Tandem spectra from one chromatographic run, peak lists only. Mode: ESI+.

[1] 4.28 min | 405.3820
(387.2363 100.0), (245.1368 33.2), (386.7408 22.9), (388.2431 22.5), (313.1944 22.1), (323.0319 22.1), (110.1031 21.0), (217.1492 20.6), (366.1194 19.8), (279.9145 17.9), (363.2467 17.6), (152.9512 17.2), (202.0919 17.2), (389.2728 17.2)

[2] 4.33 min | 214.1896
(137.0401 100.0), (137.0984 100.0), (197.1550 97.7), (174.9470 90.9), (154.0803 65.9)

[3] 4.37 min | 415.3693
(273.9472 100.0), (372.1478 83.0), (167.0682 65.9), (191.0699 65.9), (255.1561 62.2), (413.2875 62.2), (235.1034 59.8), (147.0826 57.3), (381.2208 56.1), (360.2602 54.9), (166.9936 53.7), (219.1080 53.7), (396.1294 53.7), (283.1158 52.5)

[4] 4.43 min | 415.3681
(227.1255 100.0), (135.8779 80.9), (263.1127 72.7), (229.1466 70.2), (283.1696 56.0), (397.2315 56.0), (236.1023 54.8), (358.1750 54.8), (161.0587 53.6), (382.1292 52.4), (334.9450 50.0), (132.0091 48.8), (168.1013 48.8), (321.2176 48.8)

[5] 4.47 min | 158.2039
(97.9828 100.0), (105.0306 93.0), (97.9670 72.1)

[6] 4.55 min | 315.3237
(221.0296 100.0), (225.0622 91.4), (262.0838 88.0), (241.0441 82.8), (223.1261 79.3), (300.1622 75.9), (260.0936 72.4), (187.1297 69.0), (145.0936 67.3), (158.9368 67.3), (193.0802 65.5), (278.2487 62.1), (91.0847 58.6), (285.0543 58.6)

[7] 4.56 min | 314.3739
(278.2467 100.0), (279.1591 45.1), (279.2513 44.4), (221.0505 40.1), (220.9943 39.4), (107.0819 38.7), (245.0772 38.7), (220.0103 35.9), (271.0306 34.5), (294.0916 34.5), (253.1483 33.8), (280.9039 33.8), (227.0609 33.1), (81.0000 31.7)

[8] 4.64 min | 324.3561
(285.2747 100.0), (147.0972 58.2), (265.1177 53.6), (289.1375 52.7), (127.0699 47.3), (266.2074 42.7), (309.1578 41.8), (235.0914 40.0), (239.9490 40.0), (286.2923 39.1), (153.0866 37.3), (273.1807 34.5), (167.1070 33.6), (263.2322 29.1)

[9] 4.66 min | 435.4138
(433.2477 100.0), (311.0042 80.0), (344.2181 80.0), (333.2029 71.4), (184.9261 70.0), (227.1179 70.0), (373.2428 68.6), (110.0655 67.1), (235.0944 67.1), (417.2593 65.7), (229.1375 60.0), (366.4162 60.0), (208.9435 58.6), (342.9898 57.1)

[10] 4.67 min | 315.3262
(174.0349 100.0), (293.0177 88.7), (209.0844 87.3), (221.1067 70.4), (313.7297 69.0), (169.0908 66.2), (295.1846 66.2), (221.0277 63.4), (233.0699 62.0), (295.2290 60.6), (299.2255 59.2), (201.9023 56.4), (281.1614 56.4), (135.0003 54.9)

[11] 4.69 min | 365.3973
(262.2119 100.0), (307.2663 86.7), (349.2536 78.7), (267.1237 70.7), (327.1577 69.3), (240.2247 65.3), (307.0761 64.0), (140.0051 61.3), (273.0426 61.3), (151.0010 60.0), (263.2161 60.0), (265.1080 58.7), (155.0997 57.4), (345.1307 57.4)

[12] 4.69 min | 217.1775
(131.0279 100.0), (195.0986 93.1), (210.0610 82.8), (162.1363 77.6), (209.0500 74.1), (157.1209 72.4), (130.9960 68.9), (215.0887 63.8), (100.9897 60.3)

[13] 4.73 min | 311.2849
(292.7418 100.0), (260.1323 93.2), (150.8274 83.0), (242.1020 83.0), (309.1925 79.7), (300.2555 76.2), (253.2052 74.5), (221.0293 72.9), (132.9871 69.5), (182.1011 69.5), (119.0102 67.8), (185.0992 66.1), (305.8149 59.3), (219.0904 55.9)

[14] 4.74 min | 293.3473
(160.1323 100.0), (195.1096 14.7), (236.1083 13.9), (156.9887 12.8), (130.9959 12.3), (161.1319 12.0), (88.8763 11.8), (227.1418 11.8), (162.1337 10.7), (139.0507 9.9), (115.0452 9.6), (140.1015 9.1), (291.8470 9.1), (273.2101 7.2)

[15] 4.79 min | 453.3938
(451.2575 100.0), (286.0701 95.2), (436.4486 88.7), (435.0405 87.1), (251.1262 82.3), (399.2209 80.7), (419.2453 77.4), (285.2697 75.8), (415.2742 75.8), (313.1028 72.6), (391.2263 72.6), (412.2224 69.3), (221.1334 67.7), (99.0415 66.1)

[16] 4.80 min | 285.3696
(240.2290 100.0), (245.0804 55.1), (212.0151 46.8), (168.0188 43.1), (249.1436 42.2), (194.0060 41.3), (106.0795 40.4), (173.0755 40.4), (227.0730 39.5), (137.9782 37.6), (173.1279 34.9), (247.2564 34.9), (219.0699 34.0), (227.0070 33.0)

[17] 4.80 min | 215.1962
(202.1371 100.0), (126.9870 88.3), (176.0252 83.3), (185.1048 78.3), (133.1157 73.3), (194.0799 71.7), (213.1399 68.3), (139.0039 66.7), (170.0756 65.0), (105.0513 61.7), (202.2107 11.7)

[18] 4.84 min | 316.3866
(233.1945 100.0), (278.2489 87.1), (230.1115 83.9), (249.1027 79.0), (296.1940 75.8), (131.0005 74.2), (195.9973 74.2), (278.2157 71.0), (299.2703 71.0), (298.2786 69.4), (261.1925 67.8), (255.9452 66.1), (240.0722 61.3), (259.1288 61.3)

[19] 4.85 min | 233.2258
(185.0505 100.0), (231.1509 86.5), (147.1116 76.2), (173.1330 76.2), (128.9475 72.9), (131.0096 72.9), (189.0564 72.9), (216.0731 69.5), (227.0609 66.1), (173.1016 64.4), (163.9733 62.7), (192.9974 61.0), (231.1902 57.6), (191.9690 55.9)

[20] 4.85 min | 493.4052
(193.1080 100.0), (491.2575 95.9), (491.2198 93.2), (459.2328 87.7), (247.0185 75.3), (441.3256 72.7), (225.1250 71.2), (491.2994 65.8), (185.1128 63.0), (476.2337 63.0), (266.1423 60.3), (418.1458 58.9), (423.2801 58.9), (251.1229 57.5)

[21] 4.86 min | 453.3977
(361.1732 100.0), (314.1562 91.1), (451.2580 87.5), (451.2924 87.5), (400.0561 83.9), (253.1514 82.2), (137.0658 76.8), (280.1707 76.8), (341.2452 75.0), (259.1768 73.2), (323.2284 73.2), (360.9708 73.2), (384.1856 73.2), (437.2760 69.6)

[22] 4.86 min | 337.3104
(335.2200 100.0), (266.1488 58.5), (175.1207 57.5), (131.0028 54.2), (263.0005 53.2), (277.1811 53.2), (121.0967 51.1), (244.9993 51.1), (245.1862 51.1), (153.0200 45.8), (278.9929 45.8), (303.1518 44.7), (102.9467 43.6), (189.8068 42.6)

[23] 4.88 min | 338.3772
(152.9585 100.0), (319.2955 100.0), (336.3002 100.0), (95.8613 81.7), (231.9654 81.7), (243.0100 81.7), (248.9895 81.7), (159.9771 77.6), (281.1707 77.6), (290.2075 77.6), (244.9930 73.5), (130.9937 71.4), (221.0286 67.3), (212.7544 63.2)

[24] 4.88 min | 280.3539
(251.2522 100.0), (245.0709 92.6), (201.0323 85.3), (194.9067 76.5), (186.0643 70.6), (278.2389 70.6), (202.9526 67.6), (262.2419 64.7), (136.0821 63.2), (145.0913 63.2), (265.1758 57.4), (175.0233 55.9), (181.1196 52.9), (192.0669 51.5)

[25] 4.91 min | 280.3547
(200.0491 100.0), (255.1469 94.6), (113.1494 92.7), (126.0894 83.7), (175.0945 78.2), (221.0271 76.4), (259.7347 69.1), (219.1318 67.3), (251.2492 61.8), (211.0283 60.0), (243.1250 43.6)

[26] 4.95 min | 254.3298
(155.8092 100.0), (194.0022 77.5), (236.2277 66.1), (121.0945 61.3), (234.2196 59.7), (193.1136 42.0)

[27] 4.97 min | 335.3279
(246.2718 100.0), (216.9604 86.6), (125.1282 85.1), (167.0890 77.6), (247.0687 67.2), (235.1220 65.7), (267.8820 65.7), (261.8297 64.2), (244.9901 62.7), (199.1017 59.7), (333.2047 59.7), (171.1386 58.2), (332.3246 55.2), (237.9896 52.3)

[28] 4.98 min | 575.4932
(539.2831 100.0), (526.9977 85.5), (415.2200 80.7), (526.4977 68.7), (411.1486 66.3), (122.8483 65.0), (532.2892 65.0), (247.1376 62.6), (573.3737 62.6), (227.1240 61.4), (401.2193 60.3), (573.3092 59.0), (379.2602 57.8), (541.5891 56.6)

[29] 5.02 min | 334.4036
(316.2834 100.0), (135.0418 47.4), (241.2111 41.4), (316.2087 35.3), (244.9899 34.5), (215.0360 33.6), (261.2246 33.6), (163.9834 31.0), (208.0929 30.2), (152.0689 29.3), (314.2409 29.3), (171.1957 28.4), (200.0348 27.6), (262.2547 27.6)

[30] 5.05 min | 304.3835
(286.2722 100.0), (268.2641 76.8), (269.2643 55.1), (191.1030 49.6), (217.1215 42.6), (224.0307 39.5), (288.2752 36.4), (242.2507 35.7), (184.8449 34.9), (250.1181 34.9), (247.1311 34.1), (238.2456 32.6), (151.0058 31.0), (224.8863 28.7)

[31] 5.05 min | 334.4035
(316.2850 100.0), (130.9948 56.9), (332.3185 47.1), (280.3073 45.1), (241.9813 39.2), (277.0486 38.3), (122.0533 37.3), (244.9806 36.3), (295.1811 35.3), (215.0448 34.3), (260.0392 34.3), (117.0667 33.3), (296.0364 30.4), (178.9783 27.5)

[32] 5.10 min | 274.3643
(121.1077 100.0), (256.2558 75.3), (220.1137 73.8), (235.9679 70.8), (172.0561 69.2), (240.0168 63.1), (125.8817 58.4), (177.0060 58.4), (147.1141 55.4), (257.2648 52.3)

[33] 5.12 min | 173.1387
(132.0008 100.0), (85.9906 76.0), (91.9013 74.1), (153.9544 74.1), (160.1307 72.2), (170.8965 42.6), (129.9981 38.9), (112.0261 24.1)

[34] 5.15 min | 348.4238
(151.0938 100.0), (330.3219 100.0), (302.1276 94.9), (314.2166 89.9), (225.1790 81.3), (270.0981 78.0), (341.1832 76.3), (109.0970 67.8), (260.9838 59.3), (275.8282 57.6), (346.1556 55.9), (326.1617 52.5), (332.0746 49.2), (223.1354 47.5)

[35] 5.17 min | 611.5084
(280.1875 100.0), (577.6556 88.7), (123.0402 86.8), (609.3609 84.9), (135.0466 83.0), (229.0714 83.0), (508.8555 83.0), (223.1383 81.1), (132.8954 77.4), (252.1837 77.4), (463.3261 75.5), (207.0610 73.6), (335.2257 69.8), (559.3854 69.8)

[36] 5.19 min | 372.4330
(253.2143 100.0), (258.9846 46.3), (134.1046 43.8), (281.1640 43.8), (313.2069 38.0), (329.1760 35.5), (340.0736 35.5), (321.1996 31.4), (249.0743 30.6), (311.0251 29.7), (370.1889 28.1), (240.0012 23.1), (221.1895 22.3), (283.1226 22.3)

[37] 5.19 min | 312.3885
(297.2049 100.0), (243.0813 98.0), (225.1071 94.1), (132.9664 88.2), (245.0833 86.3), (295.2220 84.3), (134.9979 76.5), (221.0326 76.5), (237.0234 76.5), (146.0708 74.5), (202.0860 70.6), (239.0373 68.6), (110.0550 66.7), (141.1752 66.7)

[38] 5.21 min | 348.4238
(130.9960 100.0), (330.2919 92.4), (286.1407 86.7), (158.1277 83.0), (252.1299 81.1), (193.0666 79.2), (119.0645 77.3), (291.1440 77.3), (331.2227 77.3), (266.2885 71.7), (258.0825 69.8), (160.1307 67.9), (331.1793 66.0), (316.0679 64.1)

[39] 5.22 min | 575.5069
(526.4962 100.0), (227.1248 97.9), (387.2264 70.9), (246.1469 58.3), (277.2110 58.3), (109.0616 56.3), (245.1379 55.2), (556.3547 55.2), (163.1208 53.1), (468.7857 52.1), (555.3486 52.1), (481.1402 51.0), (506.9404 51.0), (539.3212 51.0)

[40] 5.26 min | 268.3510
(123.0821 100.0), (138.9991 100.0), (238.2515 81.5), (180.1782 79.6), (209.8620 79.6), (225.0027 77.8), (208.0700 75.9), (112.9843 74.1), (193.0472 72.2), (116.0720 68.5), (266.1748 68.5), (249.1780 66.7), (175.2103 64.8), (211.0918 64.8)

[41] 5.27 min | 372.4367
(268.2618 100.0), (253.2177 30.9), (269.2643 27.7), (332.1540 20.2), (185.9883 18.4), (201.1424 18.4), (284.6917 18.4), (271.9289 18.1), (312.1035 17.4), (249.1089 15.6), (254.2067 15.6), (107.0840 15.2), (221.1422 14.5), (369.3587 14.5)

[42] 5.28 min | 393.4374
(268.2643 100.0), (359.2677 92.5), (391.2418 90.9), (342.1647 78.8), (355.3109 72.7), (362.2610 71.2), (126.0535 69.7), (225.1101 69.7), (335.2946 69.7), (333.0539 68.2), (266.1131 63.6), (319.1594 63.6), (333.1628 63.6), (375.8035 63.6)

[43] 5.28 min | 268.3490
(241.0443 100.0), (227.0908 91.1), (223.1232 76.1), (181.1785 74.6), (112.9842 64.2), (248.9989 64.2), (257.8011 61.2), (164.1465 55.3), (199.9898 52.2), (177.0058 44.8), (234.1647 29.8), (111.0425 26.9), (235.1797 9.0)

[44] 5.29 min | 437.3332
(435.2662 100.0), (356.0916 60.2), (393.6819 59.2), (370.3498 55.1), (308.8707 53.0), (294.1119 49.0), (394.1992 49.0), (378.1989 48.0), (313.0392 46.9), (335.1853 46.9), (336.2791 45.9), (380.0431 42.8), (348.3503 41.8), (377.7191 41.8)

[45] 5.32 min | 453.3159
(451.2208 100.0), (352.8849 94.9), (431.2637 89.7), (137.0728 79.3), (174.9813 74.2), (390.9706 70.7), (247.0062 69.0), (378.1217 69.0), (451.3103 69.0), (358.9474 67.2), (285.1050 63.8), (300.9422 62.1), (361.1108 62.1), (411.1404 58.6)

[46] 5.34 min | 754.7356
(437.1913 100.0), (438.1947 42.0), (439.2058 11.4), (398.1683 8.2), (407.4291 8.0), (535.7197 7.7), (243.1468 7.6), (149.0926 7.3), (368.8851 7.3), (457.1366 6.8), (486.3178 6.7), (123.0403 6.5), (381.2237 6.5), (602.1327 6.5)

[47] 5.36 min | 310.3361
(268.2616 100.0), (294.2751 94.3), (219.0907 67.0), (155.0948 58.0), (179.1330 58.0), (285.2699 58.0), (107.0429 55.7), (267.1922 53.4), (291.1985 53.4), (293.2156 52.3), (221.0330 51.1), (165.1246 50.0), (263.2162 48.9), (127.1104 45.5)

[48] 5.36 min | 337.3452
(335.2204 100.0), (244.9895 83.1), (334.6613 71.4), (112.0262 68.8), (118.9322 59.7), (248.8374 59.7), (189.0594 57.2), (315.6573 55.8), (283.7092 54.5), (278.0932 53.2), (335.1493 53.2), (177.0961 50.7), (280.1410 46.8), (245.9411 42.8)

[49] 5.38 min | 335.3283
(256.1714 100.0), (291.1544 100.0), (149.0562 94.7), (242.9948 87.5), (333.2039 87.5), (202.1146 85.7), (241.0322 80.4), (295.1848 80.4), (294.2830 69.6), (107.8639 62.5), (236.9962 62.5), (320.9647 62.5), (253.1675 53.6), (214.2142 46.4)

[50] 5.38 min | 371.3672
(268.2604 100.0), (369.2610 36.2), (294.0953 34.5), (109.1012 29.9), (227.1301 28.1), (268.3058 28.1), (172.1032 26.4), (253.2087 26.4), (325.1599 26.4), (239.0468 25.9), (155.1072 25.3), (329.9748 25.3), (280.0844 24.1), (118.0312 23.6)

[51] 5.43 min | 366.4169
(218.0315 100.0), (233.9183 91.8), (275.2071 88.6), (233.0882 86.9), (247.1188 80.4), (151.0597 72.2), (208.9723 72.2), (305.2865 72.2), (215.0683 70.5), (244.9901 65.6), (323.1284 65.6), (328.3177 65.6), (361.0693 65.6), (306.0135 64.0)

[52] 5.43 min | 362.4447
(344.3123 100.0), (326.2996 75.0), (175.1366 51.7), (208.1447 51.7), (307.1145 47.4), (360.1775 44.8), (360.2228 42.3), (176.1466 40.5), (256.1267 40.5), (305.0223 39.7), (276.0858 38.8), (360.3588 38.8), (270.0162 35.4), (271.7191 34.5)

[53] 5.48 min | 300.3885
(282.2775 100.0), (239.1598 54.2), (183.0825 48.6), (117.0882 41.3), (140.0050 41.3), (257.2440 40.4), (244.1404 39.5), (281.2423 37.6), (285.1721 32.1), (135.0049 26.6), (208.9319 24.8), (283.2734 23.9), (222.0782 16.5), (189.9193 5.5)

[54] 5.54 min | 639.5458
(337.1013 100.0), (228.0065 22.2), (230.9242 21.4), (300.9354 21.4), (234.1466 21.1), (411.1446 19.9), (302.9096 18.4), (503.1843 17.3), (284.2825 16.9), (624.3497 16.9), (636.1336 16.5), (185.0940 16.2), (603.2266 16.2), (163.1107 14.7)

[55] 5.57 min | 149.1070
(147.0900 100.0), (102.8883 52.7), (146.9790 50.0), (132.0649 48.2), (98.9584 42.9), (106.0324 42.9), (110.0051 42.0), (104.0542 41.1), (105.0278 41.1), (106.9523 41.1), (105.9586 33.9), (129.1171 31.2), (133.9643 22.3)

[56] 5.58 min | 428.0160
(277.9107 100.0), (410.8502 88.1), (419.8588 88.1), (365.8244 83.0), (426.2834 81.3), (351.1789 77.9), (402.8432 77.9), (364.1478 76.2), (412.3236 74.5), (366.3241 72.9), (376.1473 72.9), (297.1847 67.8), (345.1086 66.1), (425.9497 66.1)

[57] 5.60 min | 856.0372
(184.0748 100.0), (329.2017 94.9), (245.0493 88.2), (199.1214 83.1), (768.4483 83.1), (824.4205 83.1), (826.5072 79.7), (269.1733 78.0), (677.6155 76.3), (341.1683 74.6), (503.2245 72.9), (763.0082 72.9), (626.5344 71.2), (644.5677 71.2)

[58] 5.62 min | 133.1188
(88.0137 100.0), (117.0410 94.5), (118.0482 78.1), (130.9619 76.3), (103.0175 74.5), (112.0196 74.5), (89.0379 65.5), (127.1440 50.9), (131.0576 36.4)

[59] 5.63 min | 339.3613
(337.1019 100.0), (299.1628 60.9), (337.2377 44.0), (317.1740 41.8), (292.1772 28.3), (237.8301 26.6), (131.0804 24.5), (275.1940 23.9), (105.0675 21.2), (324.2957 21.2), (275.1115 20.7), (318.1688 20.1), (171.9048 18.5), (300.1593 17.9)

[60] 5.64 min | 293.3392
(160.1334 100.0), (161.1395 27.1), (253.8548 27.1), (253.1736 25.5), (102.0845 24.5), (202.1371 24.5), (97.0985 24.0), (195.0902 21.9), (125.0658 20.8), (150.9619 20.3), (136.0218 18.8), (281.0540 17.7), (185.8364 15.1), (207.0781 15.1)

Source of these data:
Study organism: Homo sapiens
Instrument: maXis
Data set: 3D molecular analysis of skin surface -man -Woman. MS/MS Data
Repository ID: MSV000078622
